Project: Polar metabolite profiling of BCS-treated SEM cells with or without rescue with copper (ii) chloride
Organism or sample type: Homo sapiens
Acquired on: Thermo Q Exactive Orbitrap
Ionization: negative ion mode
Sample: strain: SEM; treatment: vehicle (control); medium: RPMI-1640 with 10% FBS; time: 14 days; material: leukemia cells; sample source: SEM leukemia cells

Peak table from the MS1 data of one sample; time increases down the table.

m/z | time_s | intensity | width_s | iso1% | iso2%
378.988 | 928 | 3.6e5 | 16 | 17 | -
166.054 | 930 | 7.1e5 | 14 | 7 | -
89.024 | 932 | 5.5e5 | 26 | - | -
236.106 | 933 | 1.4e5 | 340 | - | -
166.054 | 936 | 6.3e5 | 5 | - | -
310.902 | 941 | 1.7e5 | 101 | - | -
166.054 | 942 | 6.9e5 | 15 | - | -
444.948 | 945 | 4.7e5 | 20 | - | -
221.155 | 945 | 1.0e5 | 318 | - | -
138.002 | 945 | 9.4e4 | 24 | - | -
245.954 | 947 | 1.5e5 | 17 | - | -
445.951 | 948 | 9.4e4 | 15 | - | -
91.022 | 950 | 1.5e6 | 50 | - | -
351.003 | 956 | 1.9e5 | 17 | - | -
292.892 | 957 | 1.9e5 | 107 | - | -
90.971 | 958 | 2.4e5 | 376 | - | -
174.955 | 958 | 2.1e5 | 233 | - | -
173.958 | 962 | 3.2e5 | 240 | - | -
358.881 | 964 | 9.5e4 | 115 | - | -
170.997 | 970 | 1.5e5 | 122 | - | -
467.141 | 970 | 1.4e5 | 78 | - | -
214.984 | 970 | 1.1e5 | 12 | - | -
231.974 | 974 | 3.7e5 | 17 | 10 | -
156.943 | 976 | 2.0e5 | 267 | - | -
166.054 | 977 | 6.5e5 | 9 | - | -
336.899 | 977 | 2.1e5 | 118 | - | -
484.880 | 979 | 1.7e5 | 69 | - | -
194.940 | 984 | 1.4e5 | 175 | - | -
169.098 | 984 | 1.0e5 | 309 | - | -
237.125 | 985 | 1.9e5 | 344 | - | -
408.900 | 985 | 9.7e4 | 78 | - | -
232.925 | 987 | 5.8e5 | 215 | - | -
261.966 | 988 | 8.5e5 | 17 | 6 | -
406.903 | 988 | 7.7e5 | 118 | 22 | -
294.179 | 993 | 2.1e5 | 346 | - | -
208.935 | 994 | 1.1e5 | 112 | - | -
94.993 | 1003 | 3.9e5 | 92 | - | -
166.054 | 1008 | 6.7e5 | 6 | - | -
89.024 | 1008 | 5.8e5 | 90 | - | -
166.054 | 1017 | 6.2e5 | 8 | - | -
392.864 | 1019 | 1.4e5 | 166 | - | -
313.931 | 1022 | 1.0e5 | 51 | - | -
328.925 | 1023 | 5.9e5 | 178 | - | -
94.993 | 1031 | 4.8e5 | 23 | - | -
101.061 | 1036 | 3.5e5 | 28 | - | -
329.925 | 1037 | 9.9e4 | 153 | - | -
94.993 | 1054 | 5.3e5 | 12 | - | -
250.948 | 1056 | 3.9e5 | 158 | - | -
314.886 | 1056 | 2.6e5 | 168 | - | -
166.054 | 1060 | 6.1e5 | 17 | - | -
89.024 | 1063 | 5.4e5 | 34 | - | -
101.061 | 1065 | 3.3e5 | 12 | - | -
166.054 | 1068 | 6.2e5 | 35 | - | -
254.919 | 1073 | 2.2e5 | 86 | - | -
135.030 | 1073 | 2.1e5 | 40 | - | -
154.960 | 1079 | 2.4e5 | 123 | - | -
354.879 | 1080 | 1.4e5 | 73 | - | -
172.970 | 1082 | 3.1e5 | 137 | - | -
194.952 | 1087 | 1.2e5 | 51 | - | -
376.861 | 1088 | 1.4e5 | 35 | - | -
310.878 | 1089 | 1.3e5 | 22 | - | -
94.993 | 1090 | 5.9e5 | 29 | - | -
416.842 | 1091 | 1.3e5 | 8 | - | -
140.978 | 1093 | 8.3e5 | 6 | - | -
144.975 | 1099 | 1.8e6 | 7 | - | -
803.073 | 1099 | 1.4e5 | 6 | - | -
767.752 | 1099 | 1.3e5 | 7 | - | -
213.150 | 1099 | 1.2e5 | 4 | - | -
788.740 | 1099 | 1.1e5 | 10 | - | -
838.728 | 1099 | 1.1e5 | 6 | - | -
91.639 | 1099 | 9.4e4 | 6 | - | -
162.952 | 1100 | 3.5e5 | 9 | - | -
860.388 | 1100 | 2.3e5 | 9 | - | -
180.958 | 1100 | 1.4e5 | 10 | - | -
898.211 | 1100 | 1.4e5 | 7 | - | -
200.957 | 1102 | 3.5e5 | 15 | - | -
838.397 | 1102 | 2.3e5 | 7 | - | -
789.742 | 1102 | 1.9e5 | 9 | - | -
803.406 | 1102 | 1.8e5 | 6 | - | -
817.404 | 1102 | 1.2e5 | 4 | - | -
122.963 | 1102 | 1.1e5 | 6 | - | -
82.975 | 1103 | 5.3e5 | 7 | - | -
979.347 | 1103 | 2.8e5 | 7 | - | -
873.717 | 1103 | 2.3e5 | 7 | - | -
246.930 | 1103 | 1.5e5 | 10 | - | -
222.915 | 1103 | 1.5e5 | 6 | - | -
162.953 | 1105 | 7.8e5 | 10 | - | -
686.781 | 1105 | 4.2e5 | 19 | - | -
266.929 | 1105 | 3.9e5 | 39 | - | -
91.639 | 1105 | 3.0e5 | 9 | - | -
154.994 | 1105 | 1.8e5 | 12 | - | -
374.888 | 1105 | 1.5e5 | 15 | - | -
661.449 | 1105 | 1.1e5 | 10 | - | -
518.850 | 1105 | 1.1e5 | 4 | - | -
315.902 | 1105 | 1.0e5 | 4 | - | -
732.095 | 1106 | 6.3e5 | 25 | - | -
162.966 | 1106 | 6.1e5 | 28 | - | -
372.894 | 1106 | 5.2e5 | 7 | - | -
352.863 | 1106 | 2.3e5 | 10 | - | -
226.018 | 1106 | 1.7e5 | 7 | - | -
115.001 | 1106 | 1.7e5 | 26 | - | -
439.862 | 1106 | 1.6e5 | 6 | - | -
417.861 | 1106 | 1.4e5 | 19 | - | -
690.279 | 1106 | 1.3e5 | 9 | - | -
230.936 | 1108 | 1.8e6 | 25 | - | -
402.872 | 1108 | 1.5e6 | 21 | - | -
772.250 | 1108 | 6.2e5 | 20 | - | -
228.941 | 1108 | 5.4e5 | 26 | - | -
145.984 | 1108 | 4.8e5 | 25 | - | -
79.865 | 1108 | 2.8e5 | 6 | - | -
438.865 | 1108 | 2.4e5 | 25 | - | -
244.963 | 1108 | 2.3e5 | 23 | - | -
229.022 | 1108 | 2.0e5 | 9 | - | -
838.732 | 1108 | 2.0e5 | 12 | - | -
331.894 | 1108 | 1.9e5 | 4 | - | -
392.855 | 1108 | 1.7e5 | 13 | - | -
334.732 | 1108 | 1.7e5 | 8 | - | -
294.769 | 1108 | 1.5e5 | 8 | - | -
76.200 | 1108 | 1.5e5 | 7 | - | -
323.905 | 1108 | 1.5e5 | 7 | - | -
683.444 | 1109 | 5.0e5 | 21 | - | -
673.799 | 1109 | 1.6e5 | 15 | - | -
802.741 | 1109 | 1.2e6 | 22 | - | -
666.282 | 1109 | 8.9e5 | 16 | - | -
767.419 | 1109 | 7.6e5 | 31 | - | -
895.374 | 1109 | 6.9e5 | 22 | - | -
190.944 | 1109 | 5.5e5 | 26 | - | -
229.025 | 1109 | 4.1e5 | 10 | - | -
185.972 | 1109 | 3.8e5 | 28 | - | -
208.954 | 1109 | 3.4e5 | 23 | - | -
633.798 | 1109 | 3.3e5 | 15 | - | -
182.005 | 1109 | 2.7e5 | 9 | - | -
211.953 | 1109 | 2.3e5 | 12 | - | -
242.947 | 1109 | 2.2e5 | 4 | - | -
73.978 | 1109 | 1.7e5 | 12 | - | -
240.950 | 1109 | 1.7e5 | 11 | - | -
364.874 | 1109 | 1.4e5 | 8 | - | -
387.879 | 1109 | 1.4e5 | 6 | - | -
400.825 | 1110 | 2.4e5 | 20 | - | -
588.836 | 1110 | 2.4e5 | 22 | - | -
648.121 | 1110 | 2.0e5 | 4 | - | -
294.876 | 1110 | 1.8e5 | 25 | - | -
228.913 | 1110 | 1.7e5 | 10 | - | -
908.712 | 1110 | 1.6e6 | 19 | - | -
897.709 | 1110 | 1.4e6 | 18 | - | -
758.759 | 1110 | 1.1e6 | 16 | 29 | -
526.828 | 1110 | 1.1e6 | 18 | - | -
789.409 | 1110 | 9.8e5 | 28 | - | -
754.088 | 1110 | 8.1e5 | 20 | - | -
237.932 | 1110 | 7.6e5 | 22 | - | -
739.262 | 1110 | 7.6e5 | 16 | 50 | -
864.724 | 1110 | 7.4e5 | 18 | - | -
950.693 | 1110 | 7.1e5 | 22 | - | -
878.215 | 1110 | 5.3e5 | 15 | - | -
91.639 | 1110 | 5.1e5 | 6 | - | -
825.231 | 1110 | 4.8e5 | 15 | - | -
580.313 | 1110 | 4.8e5 | 17 | - | -
449.861 | 1110 | 3.9e5 | 22 | - | -
386.881 | 1110 | 3.4e5 | 7 | - | -
79.865 | 1110 | 3.2e5 | 6 | - | -
860.386 | 1110 | 3.1e5 | 7 | - | -
124.972 | 1110 | 2.9e5 | 28 | - | -
99.006 | 1110 | 2.7e5 | 12 | - | -
866.723 | 1110 | 2.6e5 | 6 | - | -
232.925 | 1110 | 2.4e5 | 3 | - | -
102.990 | 1110 | 2.2e5 | 16 | - | -
103.413 | 1110 | 2.1e5 | 9 | - | -
82.087 | 1110 | 1.9e5 | 6 | - | -
70.313 | 1110 | 1.5e5 | 9 | - | -
244.906 | 1110 | 1.4e5 | 8 | - | -
362.891 | 1112 | 8.1e5 | 21 | - | -
595.818 | 1112 | 1.1e5 | 16 | - | -
844.728 | 1112 | 1.8e6 | 19 | - | -
877.713 | 1112 | 1.6e6 | 18 | - | -
269.958 | 1112 | 1.3e6 | 25 | - | -
343.897 | 1112 | 1.1e6 | 20 | - | -
82.975 | 1112 | 1.1e6 | 15 | - | -
296.920 | 1112 | 1.1e6 | 20 | - | -
189.943 | 1112 | 1.1e6 | 22 | - | -
983.678 | 1112 | 7.9e5 | 18 | - | -
873.384 | 1112 | 7.8e5 | 16 | - | -
295.405 | 1112 | 7.7e5 | 19 | - | -
792.245 | 1112 | 6.1e5 | 10 | 58 | -
845.230 | 1112 | 4.9e5 | 6 | - | -
389.877 | 1112 | 4.5e5 | 13 | - | -
970.688 | 1112 | 4.3e5 | 23 | - | -
378.886 | 1112 | 3.7e5 | 12 | - | -
156.955 | 1112 | 3.6e5 | 25 | - | -
154.947 | 1112 | 3.1e5 | 6 | - | -
707.773 | 1112 | 2.8e5 | 10 | - | -
454.352 | 1112 | 2.7e5 | 13 | 78 | -
439.862 | 1112 | 2.4e5 | 3 | - | -
527.330 | 1112 | 2.2e5 | 6 | - | -
230.947 | 1112 | 2.2e5 | 7 | - | -
620.815 | 1112 | 2.1e5 | 6 | - | -
646.788 | 1112 | 1.6e5 | 12 | - | -
87.974 | 1112 | 1.6e5 | 6 | - | -
394.851 | 1112 | 1.1e5 | 16 | - | -
489.853 | 1113 | 3.2e5 | 17 | - | -
458.827 | 1113 | 1.3e5 | 4 | - | -
574.821 | 1113 | 1.2e5 | 16 | - | -
484.850 | 1113 | 1.9e6 | 20 | - | -
171.960 | 1113 | 1.5e6 | 26 | - | -
277.925 | 1113 | 1.5e6 | 23 | - | -
416.899 | 1113 | 1.3e6 | 19 | 10 | -
348.888 | 1113 | 1.3e6 | 19 | - | -
256.927 | 1113 | 1.2e6 | 20 | - | -
309.951 | 1113 | 1.1e6 | 23 | - | -
203.987 | 1113 | 9.5e5 | 20 | - | -
482.871 | 1113 | 7.9e5 | 21 | - | -
686.281 | 1113 | 7.5e5 | 16 | - | -
134.973 | 1113 | 6.9e5 | 31 | - | -
402.884 | 1113 | 6.3e5 | 20 | - | -
633.297 | 1113 | 6.2e5 | 14 | - | -
480.852 | 1113 | 4.6e5 | 20 | - | -
123.971 | 1113 | 4.5e5 | 29 | - | -
356.904 | 1113 | 4.2e5 | 16 | - | -
590.815 | 1113 | 2.8e5 | 16 | - | -
142.982 | 1113 | 2.6e5 | 25 | - | -
186.972 | 1113 | 2.5e5 | 18 | - | -
168.973 | 1113 | 2.4e5 | 34 | - | -
286.891 | 1113 | 2.3e5 | 10 | - | -
555.827 | 1113 | 2.3e5 | 16 | - | -
384.876 | 1113 | 1.9e5 | 19 | - | -
683.778 | 1113 | 1.8e5 | 12 | - | -
359.892 | 1113 | 1.4e5 | 7 | - | -
253.927 | 1113 | 1.3e5 | 4 | - | -
613.301 | 1114 | 6.7e5 | 18 | - | -
580.813 | 1114 | 3.2e5 | 13 | - | -
334.938 | 1114 | 2.6e5 | 23 | - | -
567.832 | 1114 | 1.4e5 | 9 | - | -
310.935 | 1115 | 1.7e6 | 23 | 7 | -
376.907 | 1115 | 1.6e6 | 22 | - | -
190.955 | 1115 | 1.2e6 | 25 | - | -
719.266 | 1115 | 7.8e5 | 15 | 87 | -
838.063 | 1115 | 7.2e5 | 22 | - | -
666.783 | 1115 | 6.5e5 | 18 | - | -
87.045 | 1115 | 5.1e5 | 176 | - | -
334.880 | 1115 | 4.8e5 | 10 | - | -
303.909 | 1115 | 3.9e5 | 14 | - | -
522.863 | 1115 | 3.9e5 | 18 | - | -
228.841 | 1115 | 3.8e5 | 23 | - | -
294.886 | 1115 | 3.5e5 | 10 | - | -
383.889 | 1115 | 2.2e5 | 20 | - | -
84.991 | 1115 | 2.2e5 | 18 | - | -
373.885 | 1115 | 2.0e5 | 17 | - | -
73.029 | 1115 | 2.0e5 | 7 | - | -
388.887 | 1115 | 1.8e5 | 15 | - | -
420.864 | 1115 | 1.8e5 | 9 | - | -
637.296 | 1115 | 1.6e5 | 6 | - | -
100.219 | 1115 | 1.4e5 | 13 | - | -
696.775 | 1116 | 3.3e5 | 18 | - | -
400.912 | 1116 | 3.0e5 | 23 | - | -
692.786 | 1116 | 1.5e5 | 20 | - | -
80.012 | 1116 | 1.6e6 | 28 | - | -
560.317 | 1116 | 7.7e5 | 15 | 55 | -
182.989 | 1116 | 7.3e5 | 26 | - | -
176.976 | 1116 | 6.0e5 | 23 | - | -
207.953 | 1116 | 5.8e5 | 26 | - | -
508.836 | 1116 | 5.7e5 | 16 | - | -
163.015 | 1116 | 4.8e5 | 19 | - | -
408.884 | 1116 | 3.7e5 | 16 | - | -
789.743 | 1116 | 3.2e5 | 9 | - | -
180.926 | 1116 | 3.1e5 | 22 | - | -
71.011 | 1116 | 2.8e5 | 20 | - | -
141.982 | 1116 | 2.8e5 | 13 | - | -
481.888 | 1116 | 1.7e5 | 6 | - | -
335.398 | 1116 | 1.7e5 | 7 | - | -
331.894 | 1116 | 1.6e5 | 7 | - | -
293.920 | 1116 | 1.5e5 | 10 | - | -
228.908 | 1117 | 2.5e5 | 25 | - | -
306.922 | 1118 | 4.4e5 | 16 | - | -
468.855 | 1118 | 4.1e5 | 22 | - | -
772.751 | 1118 | 4.0e5 | 20 | - | -
375.923 | 1118 | 3.2e5 | 16 | - | -
162.969 | 1118 | 2.6e5 | 7 | - | -
951.193 | 1118 | 2.6e5 | 6 | - | -
228.836 | 1118 | 1.9e5 | 4 | - | -
222.915 | 1118 | 1.8e5 | 15 | - | -
401.080 | 1118 | 1.8e5 | 9 | - | -
387.879 | 1118 | 1.3e5 | 4 | - | -
262.907 | 1118 | 1.2e5 | 22 | - | -
657.293 | 1118 | 1.1e5 | 4 | - | -
458.827 | 1118 | 9.4e4 | 4 | - | -
860.053 | 1119 | 8.2e5 | 31 | - | -
314.919 | 1119 | 3.6e5 | 25 | - | -
200.957 | 1119 | 3.4e5 | 24 | - | -
478.857 | 1119 | 2.7e5 | 24 | - | -
182.005 | 1119 | 2.6e5 | 13 | - | -
898.209 | 1119 | 2.0e5 | 6 | - | -
403.877 | 1119 | 1.5e5 | 16 | - | -
161.954 | 1119 | 1.4e5 | 7 | - | -
122.931 | 1119 | 1.4e5 | 13 | - | -
402.372 | 1119 | 1.3e5 | 6 | - | -
101.024 | 1119 | 1.3e5 | 6 | - | -
315.402 | 1121 | 2.7e5 | 19 | - | -
211.953 | 1121 | 2.5e5 | 12 | - | -
154.947 | 1121 | 2.2e5 | 22 | - | -
186.972 | 1121 | 2.1e5 | 10 | - | -
102.990 | 1121 | 2.0e5 | 13 | - | -
100.001 | 1121 | 1.7e5 | 10 | - | -
291.895 | 1121 | 1.4e5 | 8 | - | -
419.867 | 1121 | 1.4e5 | 6 | - | -
374.888 | 1121 | 9.9e4 | 4 | - | -
412.886 | 1122 | 1.9e5 | 27 | - | -
163.016 | 1122 | 3.3e5 | 10 | - | -
101.989 | 1122 | 1.8e5 | 16 | - | -
333.899 | 1124 | 1.7e5 | 3 | - | -
648.120 | 1124 | 1.0e5 | 6 | - | -
74.991 | 1124 | 9.7e4 | 7 | - | -
332.901 | 1124 | 9.5e4 | 9 | - | -
344.878 | 1124 | 9.5e4 | 4 | - | -
767.752 | 1125 | 2.6e5 | 7 | - | -
944.028 | 1125 | 2.4e5 | 9 | 87 | -
141.982 | 1125 | 1.9e5 | 10 | - | -
803.073 | 1125 | 1.5e5 | 10 | - | -
825.063 | 1125 | 1.4e5 | 9 | 108 | -
860.721 | 1126 | 1.9e5 | 7 | - | -
754.422 | 1126 | 1.6e5 | 6 | - | -
180.958 | 1126 | 1.3e5 | 16 | - | -
122.963 | 1128 | 1.6e5 | 6 | - | -
979.348 | 1128 | 1.4e5 | 6 | - | -
898.210 | 1128 | 1.3e5 | 6 | - | -
673.799 | 1128 | 1.3e5 | 8 | - | -
246.930 | 1129 | 9.5e4 | 17 | - | -
156.943 | 1129 | 1.8e5 | 22 | - | -
134.986 | 1129 | 1.7e5 | 24 | - | -
873.718 | 1129 | 1.6e5 | 7 | - | -
852.717 | 1131 | 1.9e5 | 9 | - | -
905.697 | 1131 | 1.5e5 | 7 | - | -
843.388 | 1131 | 1.3e5 | 6 | - | -
693.766 | 1132 | 2.7e5 | 6 | 27 | -
865.377 | 1132 | 1.3e5 | 6 | - | -
759.412 | 1132 | 1.1e5 | 6 | - | -
567.802 | 1134 | 1.8e5 | 8 | - | -
746.747 | 1134 | 3.6e5 | 7 | - | -
726.751 | 1134 | 3.5e5 | 9 | - | -
779.735 | 1134 | 3.3e5 | 7 | - | -
620.786 | 1134 | 3.2e5 | 7 | 13 | -
673.770 | 1134 | 2.7e5 | 6 | - | -
799.731 | 1134 | 2.6e5 | 9 | - | -
832.716 | 1134 | 1.8e5 | 7 | - | -
587.798 | 1134 | 1.8e5 | 6 | - | -
808.064 | 1134 | 1.8e5 | 6 | - | -
958.682 | 1134 | 1.1e5 | 7 | - | -
640.782 | 1135 | 2.8e5 | 6 | 20 | -
408.855 | 1135 | 5.0e5 | 9 | 16 | -
840.706 | 1135 | 3.3e5 | 9 | - | -
734.738 | 1135 | 3.3e5 | 6 | - | -
375.869 | 1135 | 3.0e5 | 9 | - | -
562.800 | 1135 | 2.4e5 | 9 | 8 | 14
946.672 | 1135 | 1.9e5 | 8 | - | -
787.721 | 1135 | 1.8e5 | 6 | - | -
681.757 | 1135 | 1.8e5 | 6 | 35 | -
701.753 | 1135 | 1.7e5 | 6 | - | -
575.789 | 1135 | 9.8e4 | 6 | - | -
628.774 | 1137 | 3.7e5 | 7 | - | -
648.769 | 1137 | 1.5e5 | 6 | 23 | -
595.786 | 1137 | 1.2e5 | 6 | 39 | -
350.870 | 1137 | 1.2e6 | 9 | 4 | 6
456.834 | 1137 | 5.9e5 | 9 | 5 | 10
522.806 | 1137 | 4.1e5 | 9 | - | -
355.873 | 1137 | 3.7e5 | 9 | 7 | -
383.856 | 1137 | 1.2e5 | 5 | - | -
962.645 | 1137 | 1.1e5 | 6 | - | -
762.723 | 1137 | 1.1e5 | 6 | - | -
310.878 | 1138 | 1.5e6 | 11 | 3 | 7
416.842 | 1138 | 1.2e6 | 9 | 9 | 6
363.860 | 1138 | 1.8e5 | 6 | 21 | -
636.761 | 1138 | 1.6e5 | 5 | - | -
689.744 | 1138 | 1.3e5 | 5 | 30 | -
656.756 | 1138 | 1.2e5 | 5 | 31 | -
644.747 | 1138 | 2.7e5 | 5 | 17 | 11
856.680 | 1138 | 2.5e5 | 5 | - | -
578.774 | 1138 | 1.7e5 | 6 | - | -
750.715 | 1138 | 1.6e5 | 6 | - | -
222.924 | 1138 | 1.2e5 | 14 | - | -
697.731 | 1138 | 1.1e5 | 3 | - | -
611.763 | 1138 | 1.0e5 | 4 | - | -
116.928 | 1138 | 9.8e4 | 18 | - | -
538.779 | 1140 | 2.7e5 | 6 | - | -
424.829 | 1140 | 2.0e5 | 6 | 26 | -
652.734 | 1140 | 1.0e5 | 5 | 50 | -
178.934 | 1140 | 1.5e6 | 12 | - | -
366.844 | 1140 | 7.8e5 | 8 | 2 | 15
432.816 | 1140 | 7.2e5 | 7 | 10 | 13
472.808 | 1140 | 4.4e5 | 6 | 6 | 13
660.721 | 1140 | 1.8e5 | 5 | - | -
371.847 | 1140 | 1.2e5 | 5 | - | -
594.748 | 1140 | 1.1e5 | 5 | - | -
485.798 | 1140 | 1.0e5 | 3 | - | -
284.898 | 1140 | 1.0e5 | 9 | - | -
180.932 | 1140 | 9.8e4 | 12 | - | -
288.896 | 1140 | 9.4e4 | 11 | - | -
554.756 | 1141 | 2.2e5 | 6 | - | -
440.803 | 1141 | 1.3e5 | 6 | 38 | -
326.852 | 1141 | 1.0e6 | 8 | 4 | 13
448.790 | 1141 | 5.4e5 | 8 | 9 | 19
118.958 | 1141 | 5.0e5 | 6 | - | -
488.782 | 1141 | 3.2e5 | 6 | - | -
